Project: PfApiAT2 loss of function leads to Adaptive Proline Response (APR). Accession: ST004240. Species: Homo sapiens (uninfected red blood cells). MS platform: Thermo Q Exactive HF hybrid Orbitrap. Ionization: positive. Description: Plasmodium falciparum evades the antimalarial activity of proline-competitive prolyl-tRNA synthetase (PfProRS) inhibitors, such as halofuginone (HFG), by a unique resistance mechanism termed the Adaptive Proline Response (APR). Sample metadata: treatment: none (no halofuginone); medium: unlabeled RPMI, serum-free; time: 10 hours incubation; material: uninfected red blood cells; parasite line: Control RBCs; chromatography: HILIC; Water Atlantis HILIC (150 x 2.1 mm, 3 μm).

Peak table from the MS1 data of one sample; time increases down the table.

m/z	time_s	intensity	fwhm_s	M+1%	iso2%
617.126	173	2.7e5	15	-	-
214.079	173	2.5e5	45	-	-
656.156	174	2.9e5	21	-	-
74.352	175	1.4e6	2	-	-
669.155	175	6.5e5	14	-	-
684.142	175	2.6e5	17	-	-
700.136	175	2.4e5	16	-	-
611.249	176	2.5e5	16	-	-
74.352	176	1.2e6	1	-	-
74.352	179	1.2e6	2	-	-
72.460	180	3.3e5	3	-	-
699.207	180	7.8e5	19	42	14
130.159	180	5.5e5	4	-	-
668.147	181	1.2e6	25	-	-
698.213	181	9.3e5	19	-	-
670.148	182	3.0e5	10	-	-
104.107	182	2.6e5	2	-	-
686.176	182	2.8e5	11	-	-
108.081	182	8.5e5	4	-	-
118.065	182	6.6e5	14	-	-
675.137	182	4.6e5	16	-	-
462.349	182	4.4e5	1	35	34
676.131	183	3.4e5	15	39	-
632.170	183	1.9e6	25	-	-
74.352	183	1.2e6	2	-	-
74.463	183	4.0e5	4	-	-
616.217	183	2.9e5	7	41	-
687.171	183	2.5e5	14	-	-
674.134	184	1.1e6	16	-	-
74.097	185	1.2e6	1	-	-
74.352	185	9.9e5	3	-	-
631.162	185	3.2e5	17	-	-
130.159	185	7.0e5	6	-	-
667.139	187	1.0e6	26	-	-
648.145	187	2.9e5	9	-	-
669.134	187	2.7e5	9	-	-
649.149	187	2.6e5	9	-	-
74.352	189	5.9e5	2	-	-
186.213	189	2.4e5	6	-	-
130.159	189	9.2e5	3	-	-
118.065	190	7.3e5	6	-	-
174.051	190	1.3e6	10	-	-
217.056	190	1.1e6	11	-	-
186.230	191	2.8e5	7	-	-
130.159	192	8.6e5	2	-	-
186.213	192	3.2e5	11	-	-
338.341	193	1.8e6	14	21	3
163.133	193	1.5e6	43	-	-
130.159	193	1.1e6	4	-	-
666.131	193	7.7e5	21	-	-
462.349	193	5.8e5	1	32	27
104.107	193	3.5e5	3	-	-
186.213	193	3.4e5	9	-	-
83.060	193	3.4e5	1	-	-
431.339	193	3.2e5	1	-	-
520.509	193	3.1e5	3	27	-
651.144	193	2.0e6	45	-	-
504.323	193	3.0e5	26	-	-
74.097	193	1.4e6	2	-	-
74.352	194	3.6e5	9	-	-
118.065	195	7.1e5	10	-	-
130.159	196	9.7e5	2	-	-
80.948	197	2.6e5	13	-	-
220.118	197	8.0e5	15	12	-
363.237	200	4.4e5	30	-	-
186.230	200	2.6e5	5	-	-
347.123	202	1.4e6	17	-	-
186.214	202	3.6e5	8	-	-
114.092	202	1.1e6	3	-	-
685.173	202	8.5e5	11	-	-
687.171	203	2.5e5	13	45	-
348.127	203	2.6e5	17	-	-
212.164	203	1.2e6	25	-	-
686.177	203	3.4e5	11	-	-
245.982	203	2.7e5	30	-	-
633.174	204	7.4e5	12	-	-
152.070	204	3.6e5	23	-	-
130.159	206	1.3e6	8	-	-
123.081	206	3.9e5	14	-	-
188.066	206	2.5e5	37	-	-
108.081	206	1.5e6	27	-	-
118.065	206	7.0e5	6	-	-
462.349	207	2.4e5	2	-	-
104.107	207	2.6e5	6	-	-
80.948	208	2.6e5	11	-	-
130.159	209	1.5e6	3	-	-
653.143	209	4.6e5	4	-	-
80.049	210	2.7e5	2	-	-
124.087	211	2.0e6	1	-	-
118.065	211	6.7e5	2	-	-
151.006	211	3.4e5	23	-	-
108.081	212	1.5e6	2	-	-
186.213	213	4.2e5	13	-	-
114.092	213	2.1e6	11	8	-
130.159	213	1.5e6	4	-	-
118.065	213	7.0e5	2	-	-
118.065	214	7.0e5	3	-	-
130.159	215	1.5e6	1	-	-
731.179	215	1.5e6	14	47	-
186.214	215	5.0e5	4	-	-
186.214	215	5.1e5	5	-	-
714.152	215	4.0e5	13	-	-
733.177	216	5.5e5	16	-	-
130.159	216	1.7e6	1	-	-
108.081	216	1.6e6	3	-	-
114.092	216	1.8e6	4	-	-
186.230	217	3.9e5	16	-	-
186.230	218	4.6e5	5	-	-
187.219	218	2.3e5	6	-	-
104.107	219	3.3e5	7	-	-
130.159	219	1.8e6	2	-	-
86.097	220	2.4e5	1	-	-
462.349	221	2.3e5	2	27	-
250.988	222	1.8e6	58	3	-
114.092	222	1.4e6	2	-	-
186.214	222	8.5e5	6	-	-
118.065	222	8.3e5	3	-	-
265.003	222	6.9e5	55	-	-
186.214	222	6.5e5	7	-	-
186.230	222	6.0e5	4	-	-
187.219	222	3.0e5	8	-	-
214.100	223	2.5e5	4	-	-
108.081	223	2.2e6	5	-	-
123.081	223	4.0e5	22	-	-
80.948	224	3.7e5	22	-	-
100.076	224	3.6e5	14	-	-
123.056	224	6.8e5	3	-	-
334.327	225	2.3e5	8	-	-
462.349	225	2.5e5	1	-	-
108.081	226	1.9e6	3	-	-
186.213	226	6.8e5	8	-	-
186.215	226	6.3e5	3	-	-
108.081	227	1.9e6	1	-	-
170.081	228	1.0e6	16	-	-
186.230	228	5.9e5	6	-	-
187.218	228	3.4e5	5	-	-
745.231	229	2.3e5	9	-	-
123.056	229	9.1e5	5	-	-
699.165	230	4.7e5	7	-	-
163.133	230	1.3e6	5	-	-
123.056	230	9.0e5	8	-	-
118.065	230	7.4e5	13	-	-
719.198	230	5.3e5	10	-	-
700.171	230	5.2e5	8	33	34
662.202	230	2.6e5	8	-	-
462.349	230	2.4e5	1	-	-
717.200	230	1.4e6	10	-	-
104.107	231	3.8e5	8	-	-
651.145	231	1.3e6	7	-	-
653.142	231	4.4e5	8	-	-
214.100	232	2.4e5	5	-	-
718.203	232	6.2e5	10	-	-
674.134	233	2.6e5	1	-	-
89.060	233	2.6e5	10	-	-
214.079	233	2.7e5	72	-	-
186.213	234	7.4e5	8	-	-
654.130	234	8.7e5	10	39	32
671.156	235	3.1e5	8	-	-
618.155	235	1.7e6	11	-	-
151.096	235	1.5e6	17	-	-
187.218	235	3.7e5	3	-	-
89.060	235	3.3e5	9	-	-
186.214	236	7.8e5	8	-	-
347.123	236	5.0e5	21	-	-
118.065	236	7.4e5	3	-	-
187.218	237	4.7e5	2	-	-
186.213	237	1.1e6	7	-	-
619.158	237	7.1e5	12	-	-
177.043	237	3.6e5	1	-	-
83.576	237	2.8e5	18	-	-
173.078	237	2.8e5	9	-	-
664.161	237	2.4e5	7	-	-
187.218	240	4.5e5	3	-	-
163.133	241	1.4e6	10	-	-
186.214	242	1.1e6	8	-	-
83.576	243	2.6e5	5	-	-
118.065	243	8.4e5	11	-	-
302.071	243	2.7e5	9	-	-
214.100	243	2.5e5	12	-	-
89.060	244	2.9e5	5	-	-
163.060	246	2.4e5	9	-	-
139.050	247	4.2e5	11	-	-
648.164	247	2.4e5	10	-	-
186.215	247	1.3e6	4	-	-
186.213	247	1.2e6	7	-	-
80.948	247	4.6e5	19	-	-
704.188	247	4.0e5	6	-	-
705.182	247	2.8e5	6	-	-
187.218	247	5.0e5	9	-	-
121.040	247	3.8e5	10	-	-
104.107	248	5.5e5	8	-	-
165.087	248	2.5e5	27	-	-
653.142	249	3.7e5	6	-	-
686.157	249	3.0e5	7	-	-
214.100	249	2.6e5	7	-	-
651.144	249	1.2e6	4	-	-
703.184	249	9.2e5	6	-	-
685.149	250	3.2e5	6	-	-
652.186	250	2.5e5	6	-	-
186.213	251	1.2e6	5	-	-
214.180	251	5.5e5	16	-	-
187.218	252	5.7e5	3	-	-
550.629	252	2.4e5	11	51	-
214.080	252	3.2e5	48	-	-
187.218	255	5.5e5	3	-	-
214.100	255	2.6e5	2	-	-
80.948	256	4.3e5	6	-	-
186.213	257	2.1e6	13	-	-
186.215	257	1.7e6	6	-	-
338.049	257	1.3e6	1	-	-
340.046	257	9.1e5	3	-	-
444.056	257	6.5e5	5	-	-
446.053	257	6.5e5	2	-	-
448.050	257	5.7e5	2	-	-
713.065	257	4.8e5	1	-	-
336.052	257	4.5e5	3	-	-
342.043	257	4.3e5	2	-	-
711.068	257	3.4e5	1	-	-
499.057	257	3.3e5	5	-	-
179.041	257	3.2e5	2	-	-
177.043	257	3.1e5	2	-	-
715.062	257	2.9e5	10	-	-
285.046	257	2.8e5	3	-	-
497.060	257	2.8e5	4	-	-
391.053	257	2.7e5	6	-	-
393.049	257	2.6e5	2	-	-
709.070	257	2.3e5	2	-	-
214.079	258	3.0e5	7	-	-
314.091	260	3.4e5	7	-	-
187.218	261	7.4e5	5	-	-
85.028	261	5.9e5	6	-	-
669.179	261	1.9e6	21	38	34
652.151	261	8.8e5	22	-	-
98.512	261	7.5e5	1	-	-
298.096	261	5.6e5	12	-	-
104.107	261	5.4e5	1	-	-
614.180	261	4.6e5	18	-	-
110.020	261	4.3e5	1	-	-
338.341	261	3.9e5	1	-	-
697.210	261	3.7e5	11	48	-
654.148	261	2.9e5	8	56	-
128.143	261	2.8e5	18	-	-
215.089	262	2.9e5	79	-	-
170.039	262	3.7e5	15	-	-
109.084	262	3.1e5	27	-	-
102.128	263	5.1e5	16	-	-
85.028	264	1.0e6	2	-	-
173.067	264	8.5e5	12	-	-
187.218	264	7.0e5	6	-	-
83.060	264	3.8e5	6	-	-
217.104	264	3.6e5	14	-	-
186.228	264	1.3e6	8	-	-
104.107	265	4.6e5	3	-	-
130.061	266	4.8e5	10	-	-
214.079	266	3.4e5	9	-	-
83.060	266	3.7e5	2	-	-
85.028	267	1.2e6	2	-	-
80.948	267	5.2e5	35	-	-
214.100	267	3.3e5	4	-	-
186.214	267	1.7e6	7	-	-
302.071	268	2.6e5	2	-	-
187.218	268	8.0e5	2	-	-
118.065	269	1.2e6	22	-	-
127.039	269	9.9e5	8	-	-
214.100	269	3.4e5	2	-	-
98.512	269	3.3e5	3	-	-
85.028	270	1.6e6	2	7	-
83.576	270	5.2e5	22	-	-
214.081	270	3.3e5	2	-	-
186.213	271	2.0e6	6	-	-
110.020	271	3.0e5	1	-	-
85.028	272	1.7e6	2	-	-
186.233	272	8.6e5	3	-	-
334.277	272	3.0e5	8	-	-
284.347	272	2.4e5	5	-	-
216.096	272	3.2e5	8	-	-
550.628	272	2.8e5	3	-	-
197.173	272	2.8e5	10	-	-
159.030	272	5.8e5	147	-	-
145.049	273	1.7e6	28	-	-
139.050	273	6.6e5	8	-	-
410.412	273	2.3e5	3	-	-
216.093	274	2.3e5	5	-	-
212.074	274	3.2e5	21	-	-
215.088	275	3.2e5	17	-	-
334.348	275	2.5e5	3	-	-
187.218	275	1.3e6	8	-	-
335.334	275	3.8e5	4	-	-
160.023	276	3.8e5	16	-	-
284.346	277	3.6e5	9	-	-
163.060	277	3.6e5	22	-	-
180.087	277	1.9e6	27	-	-
127.039	277	1.3e6	22	-	-
284.314	277	3.7e5	13	-	-
362.341	278	7.2e5	5	30	-
83.576	278	8.3e5	8	-	-
170.154	278	2.9e5	22	-	-
86.096	278	5.9e5	10	-	-
205.016	279	2.6e5	21	-	-
351.308	279	2.3e5	1	-	-
98.512	279	3.4e5	4	-	-
77.038	279	2.5e5	6	-	-
218.211	279	2.7e5	6	-	-
242.284	279	7.4e5	2	-	-
104.107	279	4.7e5	2	-	-
335.334	280	6.1e5	4	-	-
270.315	280	4.9e5	10	-	-
368.270	280	2.5e5	7	-	-
83.576	280	1.2e6	4	-	-
360.362	280	5.4e5	2	-	-
110.020	280	3.6e5	6	-	-
298.346	280	3.5e5	7	-	-
335.009	280	3.1e5	6	-	-
359.305	280	3.0e5	6	-	-
83.827	280	2.9e5	9	-	-
186.252	280	2.6e5	3	-	-
333.618	280	2.5e5	10	-	-
350.305	281	8.4e5	6	22	-
186.240	281	2.9e5	4	-	-
348.325	281	2.5e5	11	-	-
332.331	281	1.9e6	2	22	-
286.273	281	3.2e5	7	-	-
265.118	282	4.6e5	10	-	-
200.237	282	3.6e5	9	-	-
304.299	283	5.8e5	5	-	-
85.028	283	1.9e6	14	-	-
330.300	283	9.0e5	9	-	-
97.029	283	6.0e5	8	-	-
368.424	283	5.2e5	6	-	-
99.044	283	3.0e5	17	-	-
234.221	283	2.4e5	14	-	-
189.232	283	2.4e5	5	-	-
402.106	283	2.4e5	6	-	-
86.096	284	8.1e5	5	-	-
272.294	284	2.5e5	9	-	-
410.412	284	3.4e5	3	-	-
348.289	284	1.8e6	13	-	-
184.206	285	4.9e5	2	-	-
216.096	285	2.4e5	3	-	-
187.218	285	2.0e6	7	20	-
215.088	285	3.1e5	3	-	-
114.127	285	2.5e5	7	-	-
409.409	285	1.2e6	6	-	-
186.512	285	6.5e5	6	-	-
185.934	285	6.4e5	9	-	-
349.292	285	4.2e5	7	-	-
142.159	285	3.7e5	6	-	-
217.088	285	3.4e5	75	-	-
177.043	285	2.7e5	5	-	-
342.044	285	2.5e5	4	-	-
118.065	286	1.3e6	17	-	-
169.049	286	2.6e5	8	-	-
144.982	286	1.1e6	33	-	-
244.263	286	8.4e5	5	22	-
128.143	286	5.6e5	5	-	-
218.211	286	5.1e5	11	-	-
230.247	286	5.0e5	7	-	-
312.362	286	2.6e5	14	-	-
214.100	287	3.6e5	14	-	-
102.128	287	1.7e6	5	-	-
317.324	287	6.0e5	6	-	-
381.253	288	2.6e5	3	-	-
85.028	288	1.5e6	2	-	-
124.087	288	1.4e6	2	-	-
200.201	288	7.8e5	6	-	-
71.081	288	2.9e5	7	-	-
118.065	288	9.7e5	3	-	-
98.512	288	4.9e5	3	-	-
172.956	288	3.1e5	3	-	-
367.238	288	3.0e5	3	29	-
182.190	288	2.3e5	3	-	-
110.020	289	2.8e5	3	-	-
338.341	289	2.6e5	3	-	-
85.029	289	1.5e6	2	-	-
203.053	289	3.2e5	15	-	-
274.274	289	2.8e5	5	-	-
144.982	289	1.5e6	2	5	-
97.029	290	4.5e5	6	-	-
144.982	290	1.5e6	1	5	45
83.060	290	4.9e5	7	-	-
276.074	290	2.4e5	10	-	-
134.045	290	2.4e5	5	-	-
298.310	291	1.2e6	10	20	-
228.268	291	9.0e5	10	-	-
144.138	291	2.3e5	16	-	-
168.065	291	5.0e5	8	-	-
150.055	291	3.9e5	6	12	-
239.149	291	5.9e5	11	-	-
118.065	292	9.4e5	2	-	-
158.096	292	5.6e5	4	13	-
98.512	292	3.7e5	1	-	-
300.326	292	2.6e5	11	-	-
146.154	294	6.1e5	13	-	-
142.122	294	2.7e5	15	-	-
80.948	294	3.4e5	1	-	-
118.065	296	8.7e5	8	-	-
165.113	296	7.6e5	22	-	-
175.071	296	6.7e5	15	-	-
336.053	296	3.6e5	13	-	-
189.087	296	2.6e5	12	-	-
